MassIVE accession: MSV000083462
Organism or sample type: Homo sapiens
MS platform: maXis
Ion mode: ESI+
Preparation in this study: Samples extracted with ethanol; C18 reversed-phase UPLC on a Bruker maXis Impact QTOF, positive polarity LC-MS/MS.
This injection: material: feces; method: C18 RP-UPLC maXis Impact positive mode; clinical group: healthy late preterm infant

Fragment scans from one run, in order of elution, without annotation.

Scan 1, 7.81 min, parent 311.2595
large at m/z 149.0620.
medium at m/z 105.0348 / 311.2608.
small at m/z 107.0859.

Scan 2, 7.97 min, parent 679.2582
large at m/z 337.1096 / 365.1395.
medium at m/z 366.1434 / 677.4848.
small at m/z 338.1108 / 367.1456.

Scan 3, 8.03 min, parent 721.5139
large at m/z 721.5143.
small at m/z 89.0621 / 131.0714 / 133.0896 / 149.0604 / 165.0954 / 184.0753 / 282.2834 / 307.2672 / 337.1051 / 365.1368 / 376.2722 / 376.7810 / 411.3632 / 479.2713 / 542.4460 / 718.4910 / 719.4611.

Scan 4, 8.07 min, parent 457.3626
large at m/z 455.3567.
medium at m/z 417.2812 / 421.3504 / 437.3437.
small at m/z 121.1022 / 135.1185 / 149.1344 / 175.1494 / 187.1522 / 215.1470 / 403.3358 / 418.2855 / 422.3553 / 438.3471 / 439.3606 / 440.3643.

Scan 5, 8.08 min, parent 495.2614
large at m/z 493.3323 / 495.2617.
medium at m/z 439.1982.
small at m/z 133.0891 / 184.0751 / 251.0496 / 307.1094 / 363.1773 / 364.1786 / 383.1340 / 385.1519 / 419.2397 / 420.2418 / 440.2018 / 441.2154 / 442.2163 / 492.3405.

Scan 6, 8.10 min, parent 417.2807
large at m/z 417.2807.
small at m/z 225.1644 / 251.0494 / 289.1228 / 290.1331 / 307.1184 / 387.2271 / 401.2464 / 402.2544 / 403.2591 / 414.3337 / 415.3313.

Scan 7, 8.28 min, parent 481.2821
large at m/z 481.2799.
small at m/z 425.2143 / 479.2656 / 479.3445.

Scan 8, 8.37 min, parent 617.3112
large at m/z 617.3124.
medium at m/z 269.1371 / 315.0988 / 540.0099.
small at m/z 179.0700 / 259.0346 / 275.0330 / 331.0941 / 333.1095 / 389.1725 / 475.9956 / 477.9904 / 543.2390 / 558.0223 / 561.2465 / 613.9222 / 614.4393 / 615.4338.

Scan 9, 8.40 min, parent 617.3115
large at m/z 617.3117.
medium at m/z 269.1369 / 315.1000 / 389.1729 / 540.0075.
small at m/z 179.0697 / 259.0357 / 270.1398 / 275.0309 / 331.0945 / 455.9845 / 475.9962 / 477.9897 / 543.2366 / 558.0208 / 561.2448 / 613.9249 / 615.4297.

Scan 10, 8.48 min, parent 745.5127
large at m/z 745.5125.
small at m/z 184.0758 / 309.2802 / 310.2814 / 742.5048 / 743.4941.

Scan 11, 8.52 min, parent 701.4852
large at m/z 701.4856.
small at m/z 133.0918 / 184.0773 / 264.2723 / 309.2781 / 310.2880 / 311.2910 / 337.1054 / 349.0628 / 365.1392 / 407.0584 / 699.4705.

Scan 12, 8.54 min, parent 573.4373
large at m/z 573.4377.
medium at m/z 570.4092.
small at m/z 133.0860 / 261.1100 / 264.2690 / 337.1034 / 365.1366 / 570.2729 / 571.4162.

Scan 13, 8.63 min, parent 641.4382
large at m/z 641.4399.
small at m/z 117.0922 / 149.0609 / 157.1072 / 157.1251 / 175.1327 / 233.1776 / 303.1424 / 313.2030 / 325.2001 / 331.2174 / 337.1084 / 371.2412 / 389.2538 / 447.2958 / 505.3408 / 621.4233 / 638.4302.

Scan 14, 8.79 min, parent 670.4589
large at m/z 670.4592.
small at m/z 117.0927 / 157.1062 / 175.1331 / 262.2575 / 280.2697 / 298.2745 / 331.2120 / 365.1458 / 389.2557 / 447.2870 / 505.3406 / 650.6157 / 651.6064 / 667.4384 / 667.5278 / 668.4619 / 668.6243.

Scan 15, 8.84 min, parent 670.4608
large at m/z 670.4623.
small at m/z 99.0836 / 117.0920 / 175.1332 / 186.1264 / 215.1472 / 233.1768 / 313.1998 / 331.2112 / 389.2531 / 407.2057 / 447.2976 / 505.3382 / 563.3850 / 621.4170 / 650.6069 / 667.4559 / 667.5070.

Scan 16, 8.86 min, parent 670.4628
large at m/z 670.4626.
small at m/z 115.0754 / 117.0914 / 175.1340 / 262.2623 / 280.2651 / 325.1958 / 365.1396 / 389.2533 / 407.2073 / 447.2953 / 505.3385 / 506.3428 / 563.3743 / 621.4238 / 632.5956 / 650.6146 / 667.5171.

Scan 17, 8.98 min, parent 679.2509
large at m/z 365.1360.
medium at m/z 337.1046 / 366.1395.
small at m/z 338.1099 / 367.1399.

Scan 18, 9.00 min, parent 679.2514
large at m/z 337.1046 / 365.1357.
medium at m/z 366.1408.
small at m/z 108.0872 / 117.0906 / 157.1235 / 175.1338 / 338.1093 / 367.1422.

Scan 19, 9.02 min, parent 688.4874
large at m/z 117.0918 / 175.1334 / 389.2519 / 447.2942 / 505.3369 / 563.3762.
medium at m/z 99.0823 / 157.1041 / 157.1215 / 233.1745 / 291.2160 / 313.1998 / 331.2120 / 448.2964 / 487.3209 / 506.3406 / 621.4194 / 679.4628.

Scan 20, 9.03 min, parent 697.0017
large at m/z 117.0915 / 175.1320 / 389.2511 / 447.2946 / 505.3354 / 693.4560 / 694.4597.
medium at m/z 157.1039 / 157.1226 / 186.1267 / 233.1751 / 313.1957 / 331.2079 / 448.2981 / 563.3770 / 621.4144 / 679.4630 / 695.4593.

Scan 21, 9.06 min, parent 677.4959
large at m/z 365.1360.
medium at m/z 337.1055 / 366.1391.
small at m/z 87.0448 / 99.0803 / 108.0866 / 115.0756 / 117.0917 / 137.1081 / 157.1224 / 175.1332 / 338.1096.

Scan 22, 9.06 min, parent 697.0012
large at m/z 117.0922 / 175.1338 / 389.2503 / 447.2915 / 693.4559 / 694.4606.
medium at m/z 99.0821 / 115.0757 / 157.1030 / 186.1230 / 233.1737 / 331.2090 / 505.3384 / 506.3506 / 563.3743 / 621.4179 / 679.4617 / 695.4525.

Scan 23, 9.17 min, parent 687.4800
large at m/z 115.0755 / 684.4562 / 684.9565 / 685.4596.
medium at m/z 685.9617.
small at m/z 117.0909 / 173.1183 / 184.0733 / 186.1209 / 233.1725 / 255.1525 / 387.2332 / 445.2815 / 503.3199 / 561.3573 / 563.3867 / 684.3665 / 687.4776.

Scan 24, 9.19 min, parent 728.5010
large at m/z 728.4998.
small at m/z 117.0918 / 175.1343 / 184.0737 / 186.1244 / 233.1760 / 389.2544 / 447.2942 / 505.3328 / 563.3842 / 621.4133 / 724.9693 / 725.4781 / 725.4983 / 725.8304 / 725.9709 / 726.1699 / 726.5051.

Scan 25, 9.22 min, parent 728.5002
large at m/z 728.4987.
small at m/z 117.0914 / 157.1039 / 175.1328 / 184.0717 / 186.1251 / 233.1745 / 331.2094 / 389.2517 / 447.2961 / 505.3359 / 563.3741 / 621.4148 / 679.4619 / 724.9699 / 725.4893 / 725.8318 / 726.1684.

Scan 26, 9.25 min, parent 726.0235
large at m/z 337.1052.
medium at m/z 117.0923 / 175.1331 / 186.1256 / 338.1085 / 389.2507 / 447.2934 / 505.3358 / 563.3766 / 621.4183 / 723.3913 / 724.4688.
small at m/z 157.1042 / 157.1209 / 233.1751 / 331.2102 / 679.4600 / 724.4076.

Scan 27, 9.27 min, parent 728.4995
large at m/z 728.4998.
medium at m/z 337.1054.
small at m/z 117.0911 / 157.1043 / 175.1329 / 184.0739 / 186.1246 / 233.1764 / 338.1093 / 389.2513 / 447.2953 / 505.3353 / 563.3785 / 621.4188 / 679.4615 / 725.4999 / 725.8365 / 726.1678.

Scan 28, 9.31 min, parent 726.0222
large at m/z 337.1044.
medium at m/z 115.0763 / 117.0916 / 175.1344 / 338.1090 / 389.2522 / 447.2925 / 505.3318 / 621.4186 / 679.4576 / 723.3947.
small at m/z 157.1040 / 157.1243 / 186.1232 / 233.1769 / 467.3130 / 563.3702 / 724.4002.

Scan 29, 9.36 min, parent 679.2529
large at m/z 365.1371.
medium at m/z 184.0736 / 337.1049 / 366.1398.
small at m/z 185.0768 / 338.1070 / 367.1406.

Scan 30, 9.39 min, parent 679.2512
large at m/z 337.1052 / 365.1365.
medium at m/z 184.0737 / 366.1403.
small at m/z 185.0777 / 338.1082 / 677.4612.
